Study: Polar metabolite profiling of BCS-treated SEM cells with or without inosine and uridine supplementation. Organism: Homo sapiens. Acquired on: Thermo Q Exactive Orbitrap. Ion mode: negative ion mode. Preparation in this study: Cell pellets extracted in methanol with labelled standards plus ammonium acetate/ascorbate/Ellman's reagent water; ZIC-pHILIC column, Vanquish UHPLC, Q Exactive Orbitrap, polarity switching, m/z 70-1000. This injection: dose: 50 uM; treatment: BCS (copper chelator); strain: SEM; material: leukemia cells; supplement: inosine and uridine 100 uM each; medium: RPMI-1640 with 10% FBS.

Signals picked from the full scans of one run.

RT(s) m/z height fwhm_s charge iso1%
163 121.031 1.5e6 7 - -
163 423.227 5.6e5 13 - -
163 379.203 5.2e5 13 - -
163 94.226 4.7e5 8 - -
163 181.992 4.6e5 12 - -
163 350.013 3.5e5 26 - -
163 422.772 3.2e5 12 - -
163 378.816 2.9e5 15 - -
163 288.016 1.9e5 21 - -
163 135.972 1.9e5 14 - -
163 845.579 1.4e5 14 - -
163 297.244 1.2e5 9 - -
165 378.810 5.4e5 15 - -
165 149.999 5.0e5 35 - -
165 413.942 2.2e5 17 - -
165 178.052 2.1e5 20 - -
165 156.997 1.4e5 15 - -
165 98.967 1.1e5 21 - -
166 108.004 4.2e5 7 - -
166 363.979 2.9e5 26 - -
166 765.530 2.2e5 10 - -
166 241.218 2.2e5 23 - -
166 391.024 2.0e5 6 - -
166 94.995 1.7e5 14 - -
166 313.164 1.6e5 15 - -
166 213.078 1.6e5 16 - -
167 819.975 6.8e5 8 - -
167 734.008 5.5e5 14 - -
167 150.003 4.8e5 14 - -
167 878.976 4.1e5 13 - -
167 461.907 3.2e5 20 - -
167 833.990 2.8e5 10 - -
167 181.017 2.4e5 8 - -
167 87.009 2.2e5 43 - -
167 348.037 2.0e5 10 - -
167 242.020 1.8e5 17 - -
168 366.970 1.3e6 16 - -
168 353.049 9.7e5 13 - -
168 178.997 2.4e5 18 - -
168 716.526 2.2e5 17 - -
168 368.966 2.0e5 5 - -
168 101.025 1.8e5 6 - -
168 100.986 1.7e5 12 - -
168 214.001 1.5e5 9 - -
169 228.023 2.9e5 10 - -
169 334.001 2.3e5 10 - -
169 122.008 2.1e5 10 - -
169 171.068 1.9e5 10 - -
169 122.034 1.7e5 10 - -
169 109.042 1.4e5 9 - -
170 83.014 1.0e6 10 - -
170 110.026 2.3e5 14 - -
170 498.289 2.1e5 7 - -
172 135.987 9.2e5 8 - -
172 144.031 5.3e5 9 - -
172 260.923 3.9e5 15 - -
172 84.009 3.1e5 7 - -
173 122.026 3.2e5 31 - -
173 216.934 2.7e5 16 - -
173 96.977 2.5e5 13 - -
174 153.008 6.2e5 5 - -
174 161.990 2.6e5 38 - -
174 87.045 2.5e5 7 - -
176 151.965 6.0e5 21 - -
176 184.970 3.7e5 9 - -
176 289.101 2.7e5 7 - -
177 294.960 1.4e6 25 - -
177 854.886 1.3e6 12 1 46
177 274.984 1.2e6 12 - -
177 430.927 1.1e6 22 - -
177 152.972 8.4e5 22 - -
177 170.010 5.8e5 9 - -
177 141.956 5.1e5 14 - -
177 106.995 2.4e5 8 - -
177 109.988 2.3e5 7 - -
177 227.016 2.3e5 9 - -
177 241.145 1.5e5 12 - -
178 94.996 8.6e5 5 - -
180 170.959 1.5e6 36 - -
180 448.919 2.9e5 10 - -
181 258.977 6.8e5 3 - -
181 152.986 5.7e5 12 - -
181 129.021 5.2e5 18 - -
181 184.953 4.6e5 9 - -
181 290.957 4.2e5 9 - -
181 184.979 3.5e5 15 - -
182 230.947 1.5e6 24 - -
182 275.987 4.5e5 9 - -
182 92.998 4.4e5 7 - -
183 139.965 7.7e5 13 - -
183 84.975 5.7e5 5 - -
184 108.977 7.4e5 7 - -
185 381.970 1.3e6 16 - -
185 261.958 1.1e6 23 - -
185 302.966 5.7e5 9 - -
186 155.964 7.4e5 21 - -
188 153.008 1.1e6 18 - -
188 425.003 9.1e5 6 - -
189 128.965 1.6e6 23 - -
189 818.971 1.2e6 38 - -
189 229.954 7.0e5 16 - -
191 136.995 6.9e5 9 - -
192 185.961 1.1e6 21 - -
193 108.996 6.2e5 14 - -
195 319.970 1.4e6 15 - -
195 154.994 1.1e6 18 - -
196 156.967 1.4e6 15 - -
196 159.986 1.2e6 7 - -
197 215.988 1.4e6 9 - -
197 138.943 1.2e6 13 - -
198 177.002 1.0e6 10 - -
199 277.983 1.4e6 6 - -
200 151.995 1.0e6 9 - -
200 201.006 9.4e5 8 - -
201 173.027 1.2e6 14 - -
203 307.000 1.4e6 11 - -
205 189.980 1.7e6 18 - -
206 205.983 1.5e6 22 - -
206 258.875 1.0e6 10 - -
208 175.976 1.5e6 14 - -
208 176.985 1.4e6 26 - -
211 261.989 1.6e6 25 - -
212 198.015 1.6e6 11 - -
215 176.018 1.4e6 13 - -
219 157.012 1.4e6 12 - -
219 140.052 1.2e6 18 - -
222 109.984 1.2e6 15 - -
226 310.977 1.5e6 7 - -
226 142.964 1.3e6 9 - -
229 201.997 1.3e6 30 - -
230 194.012 1.5e6 44 - -
231 147.016 1.6e6 14 - -
236 338.958 1.3e6 5 - -
237 155.977 1.7e6 13 - -
237 138.944 1.6e6 52 - -
237 108.004 1.5e6 47 - -
237 399.960 1.2e6 6 - -
240 200.984 1.6e6 15 - -
240 76.748 1.3e6 29 - -
242 205.992 1.6e6 12 - -
243 140.052 1.3e6 9 - -
246 88.218 1.3e6 21 - -
253 139.031 1.7e6 84 - -
253 175.976 1.3e6 9 - -
253 307.128 1.3e6 8 - -
258 247.977 1.5e6 8 - -
262 173.027 1.5e6 10 - -
264 233.987 1.5e6 11 - -
268 88.218 1.5e6 14 - -
270 174.016 1.3e6 9 - -
278 198.986 1.6e6 22 - -
282 109.985 1.3e6 13 - -
284 200.984 1.6e6 16 - -
285 138.970 1.6e6 9 - -
285 78.906 1.6e6 93 - -
285 178.988 1.5e6 22 - -
288 139.031 1.5e6 14 - -
288 164.019 1.5e6 10 - -
289 176.985 1.6e6 20 - -
289 159.986 1.3e6 6 - -
290 148.995 1.5e6 15 - -
291 155.977 1.4e6 8 - -
292 198.015 1.6e6 22 - -
292 126.969 1.1e6 17 - -
292 311.169 8.0e5 10 - -
293 80.965 7.1e5 13 - -
295 137.106 1.2e6 20 - -
297 155.990 8.6e5 14 - -
299 410.960 1.0e6 38 - -
300 218.991 1.2e6 14 - -
300 235.978 1.1e6 21 - -
300 170.993 9.9e5 15 - -
301 259.963 1.0e6 13 - -
301 140.994 7.9e5 12 - -
303 138.981 1.4e6 10 - -
305 88.108 7.5e5 28 - -
305 205.992 6.1e5 10 - -
306 94.981 1.1e6 35 - -
306 427.940 9.0e5 14 - -
306 167.989 8.2e5 28 - -
306 174.016 5.8e5 6 - -
310 258.015 1.1e6 10 - -
310 215.988 7.7e5 9 - -
311 272.002 1.0e6 23 - -
311 378.970 9.8e5 29 - -
311 277.990 9.0e5 18 - -
313 593.982 1.2e6 32 - -
313 584.977 1.0e6 17 - -
314 707.143 9.8e5 22 - -
314 310.977 7.6e5 6 - -
314 98.994 4.9e5 13 - -
316 154.982 6.1e5 23 - -
318 94.996 1.5e6 6 - -
318 395.183 1.1e6 8 - -
318 306.841 4.7e5 6 - -
319 380.986 7.5e5 10 - -
319 154.961 3.1e5 6 - -
320 159.031 1.4e6 7 - -
320 394.923 1.3e6 31 - -
320 395.941 1.1e6 35 - -
320 395.989 1.0e6 40 - -
320 126.969 4.3e5 14 - -
321 152.986 1.3e6 12 - -
321 141.021 1.3e6 17 - -
321 426.954 9.6e5 52 - -
321 137.106 5.2e5 21 - -
322 292.965 6.8e5 6 - -
322 148.995 5.9e5 9 - -
322 177.003 4.5e5 10 - -
322 76.748 3.9e5 16 - -
323 394.915 1.2e6 19 - -
323 625.951 1.2e6 12 - -
323 641.945 9.7e5 10 - -
323 156.002 5.7e5 14 - -
325 325.185 1.1e6 57 - -
325 721.159 7.3e5 13 - -
325 242.177 4.8e5 17 - -
325 215.988 4.2e5 10 - -
326 275.058 4.7e5 15 - -
327 106.997 8.7e5 6 - -
327 197.978 8.6e5 6 - -
328 175.487 5.8e5 7 - -
328 376.058 4.3e5 14 - -
328 98.994 3.2e5 30 - -
329 90.028 9.8e5 44 - -
330 395.015 1.6e6 10 - -
330 394.763 1.5e6 15 - -
330 377.053 1.3e6 19 - -
331 123.988 3.8e5 6 - -
331 108.004 3.7e5 7 - -
333 208.986 6.9e5 24 - -
333 258.088 4.1e5 13 - -
334 152.986 1.0e6 52 - -
334 306.971 8.7e5 10 - -
334 428.932 8.2e5 16 - -
334 380.985 5.6e5 22 - -
335 127.005 5.8e5 34 - -
335 191.040 5.2e5 19 - -
335 263.041 4.3e5 28 - -
336 101.025 1.3e6 32 - -
336 364.052 7.2e5 14 - -
336 85.004 2.2e5 7 - -
337 83.014 1.5e6 27 - -
337 141.021 7.2e5 7 - -
337 276.016 5.0e5 39 - -
337 169.009 2.4e5 5 - -
338 281.051 4.3e5 25 - -
338 200.998 3.1e5 17 - -
340 408.047 1.0e6 24 - -
340 427.940 1.0e6 43 - -
340 124.989 7.8e5 15 - -
340 269.039 4.8e5 31 - -
340 245.015 4.0e5 21 - -
340 599.020 2.5e5 8 - -
340 88.218 1.8e5 6 - -
341 363.996 6.9e5 42 - -
341 106.997 5.2e5 13 - -
341 228.994 5.0e5 20 - -
341 372.026 3.6e5 8 - -
341 425.003 3.5e5 23 - -
341 395.061 2.8e5 6 - -
341 411.046 2.6e5 12 - -
341 796.941 1.7e5 12 - -
342 226.997 1.4e6 27 - -
342 71.014 1.3e6 19 - -
342 173.006 3.0e5 9 - -
342 144.031 2.7e5 25 - -
342 197.978 2.1e5 12 - -
343 153.994 1.3e6 34 - -
343 395.180 1.2e6 9 - -
343 165.041 9.6e5 29 - -
343 112.005 4.0e5 15 - -
343 306.051 3.6e5 13 - -
343 293.176 3.1e5 10 - -
343 88.988 3.0e5 30 - -
343 148.035 2.8e5 20 - -
344 365.036 6.9e5 20 - -
344 395.047 3.5e5 21 - -
344 555.021 2.9e5 14 - -
344 108.004 2.7e5 10 - -
345 154.016 1.3e6 36 - -
345 288.041 1.2e6 32 - -
345 87.009 1.1e6 52 - -
345 373.022 1.0e6 24 - -
345 144.003 7.3e5 23 - -
345 307.048 6.7e5 37 - -
345 115.005 5.7e5 25 - -
345 410.046 5.6e5 31 - -
345 290.041 4.6e5 38 - -
345 294.993 2.7e5 7 - -
345 189.005 2.3e5 17 - -
347 257.999 4.1e5 7 - -
347 735.175 3.9e5 25 - -
347 229.977 2.9e5 17 - -
347 85.004 2.5e5 10 - -
348 116.073 1.0e6 22 - -
348 94.996 4.2e5 5 - -
348 118.016 3.8e5 19 - -
348 148.995 2.4e5 19 - -
348 111.996 2.2e5 7 - -
348 612.990 2.2e5 7 - -
349 219.015 3.4e5 31 - -
349 401.058 2.8e5 15 - -
350 214.987 2.0e5 25 - -
350 90.327 2.0e5 10 - -
350 184.980 1.8e5 12 - -
351 122.087 7.7e5 25 - -
351 141.021 3.2e5 14 - -
351 408.059 2.8e5 18 - -
351 301.011 2.8e5 14 - -
351 76.748 2.0e5 8 - -
351 197.738 1.4e5 18 - -
352 407.027 5.7e5 32 - -
352 394.876 3.4e5 9 - -
352 177.980 2.4e5 8 - -
352 94.996 2.3e5 20 - -
352 201.022 2.1e5 8 - -
352 115.022 2.0e5 13 - -
353 394.755 1.4e6 25 - -
353 198.015 2.1e5 8 - -
355 759.972 7.7e5 40 - -
355 427.054 5.3e5 25 - -
355 169.989 3.2e5 27 - -
356 123.010 3.1e5 29 - -
356 243.990 2.3e5 16 - -
356 605.002 2.0e5 15 - -
357 399.959 1.9e5 7 - -
357 98.994 1.8e5 12 - -
358 395.168 9.1e5 21 - -
358 187.043 4.7e5 36 - -
358 760.968 4.1e5 38 - -
358 106.996 3.0e5 14 - -
358 322.980 2.2e5 10 - -
358 258.089 1.8e5 15 - -
358 258.976 1.8e5 21 - -
358 189.005 1.6e5 8 - -
359 88.107 2.7e5 28 - -
362 98.743 1.1e6 18 - -
362 585.980 2.0e5 8 - -
362 112.005 1.8e5 8 - -
362 197.978 1.7e5 7 - -
362 352.981 1.3e5 7 - -
363 120.071 6.0e5 18 - -
363 306.962 2.8e5 8 - -
363 108.004 2.5e5 15 - -
363 99.006 1.9e5 22 - -
364 372.958 3.1e5 17 - -
364 152.982 9.9e4 9 - -
365 260.968 1.7e5 6 - -
366 115.078 2.4e5 25 - -
367 814.920 1.0e6 39 - -
367 75.009 8.5e5 5 - -
367 88.107 2.8e5 14 - -
367 395.757 2.2e5 25 - -
367 90.327 1.8e5 13 - -
367 169.989 1.6e5 9 - -
367 88.108 1.4e5 9 - -
367 122.989 1.1e5 17 - -
368 834.904 7.0e5 36 1 37
368 201.026 5.4e5 13 - -
368 828.896 4.5e5 43 - -
368 143.109 1.8e5 53 - -
368 156.997 1.7e5 22 - -
368 396.174 1.7e5 9 - -
368 306.842 1.2e5 9 - -
368 88.218 1.2e5 7 - -
370 106.997 2.6e5 8 - -
370 381.048 2.5e5 10 - -
370 302.052 2.1e5 27 - -
370 393.982 1.5e5 9 - -
371 365.036 6.6e5 16 - -
371 291.036 6.5e5 18 - -
371 71.014 5.3e5 13 - -
371 293.032 3.0e5 6 - -
371 490.953 2.5e5 8 - -
371 719.037 2.4e5 10 - -
371 337.042 1.9e5 12 - -
371 111.996 1.5e5 15 - -
372 159.012 1.3e6 7 - -
372 247.027 7.3e5 8 - -
372 173.027 5.4e5 10 - -
372 520.962 3.2e5 7 - -
372 158.015 3.0e5 8 - -
372 395.989 3.0e5 8 - -
372 315.036 3.0e5 13 - -
372 294.993 2.9e5 49 - -
372 407.063 2.8e5 14 - -
372 377.072 2.7e5 13 - -
372 261.042 2.5e5 33 - -
372 322.980 2.4e5 61 - -
372 151.027 2.3e5 7 - -
372 173.006 1.9e5 7 - -
372 170.011 1.9e5 27 - -
372 361.058 1.4e5 12 - -
373 172.026 1.4e6 15 - -
373 254.016 1.3e6 13 - -
373 187.098 1.0e6 13 - -
373 287.041 8.4e5 13 - -
373 320.063 3.1e5 16 - -
373 389.012 2.3e5 8 - -
